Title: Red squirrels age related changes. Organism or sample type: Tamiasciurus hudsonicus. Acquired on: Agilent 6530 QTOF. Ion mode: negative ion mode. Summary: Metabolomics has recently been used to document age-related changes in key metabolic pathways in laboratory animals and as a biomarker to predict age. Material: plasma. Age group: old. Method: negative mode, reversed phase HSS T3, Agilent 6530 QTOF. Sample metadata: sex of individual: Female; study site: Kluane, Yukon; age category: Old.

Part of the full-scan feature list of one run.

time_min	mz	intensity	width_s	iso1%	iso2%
28.65	967.004	1.3e3	68	-	-
28.65	101.025	2.7e3	4	-	-
28.68	242.943	1.4e3	139	-	-
28.68	201.882	1.2e3	6	-	-
28.71	792.580	1.8e3	9	59	-
28.71	184.909	1.3e3	28	-	-
28.75	164.922	1.9e3	4	-	-
28.77	155.867	1.4e3	6	-	-
28.78	101.025	2.4e3	6	-	-
28.80	102.944	2.8e3	11	-	-
28.85	201.886	1.4e3	6	-	-
28.90	102.942	2.8e3	5	-	-
28.97	810.530	2.5e3	30	-	-
28.99	101.025	2.6e3	26	-	-
29.00	811.533	1.3e3	26	-	-
29.02	201.886	1.2e3	3	-	-
29.03	102.943	3.0e3	5	-	-
29.05	138.895	1.3e3	64	-	-
29.05	164.924	2.1e3	32	-	-
29.10	218.958	1.7e3	74	-	-
29.13	909.551	2.1e3	28	-	-
29.18	782.595	1.5e3	9	-	-
29.20	159.947	1.2e3	25	-	-
29.22	672.607	1.2e3	8	-	-
29.23	768.582	2.2e3	10	67	-
29.24	149.918	1.2e3	74	-	-
29.27	259.870	1.4e3	5	-	-
29.27	812.607	1.2e3	13	-	-
29.28	102.945	2.7e3	12	-	-
29.38	242.944	1.4e3	14	-	-
29.39	201.886	1.5e3	19	-	-
29.50	138.894	1.5e3	28	-	-
29.50	238.933	1.2e3	24	-	-
29.50	164.922	1.6e3	8	-	-
29.53	182.900	1.2e3	55	-	-
29.57	203.972	1.2e3	26	-	-
29.59	778.587	2.3e3	11	64	-
29.59	711.626	1.3e3	11	-	-
29.59	242.943	1.2e3	10	-	-
29.62	132.869	1.8e3	196	-	-
29.62	230.870	1.3e3	4	-	-
29.63	164.924	1.9e3	21	-	-
29.72	230.873	1.5e3	11	-	-
29.75	806.598	1.7e3	11	-	-
29.75	242.942	1.2e3	5	-	-
29.76	201.888	1.2e3	14	-	-
29.76	284.875	1.2e3	4	-	-
29.83	230.871	1.4e3	7	-	-
29.91	159.946	1.3e3	35	-	-
29.95	230.869	1.8e3	3	-	-
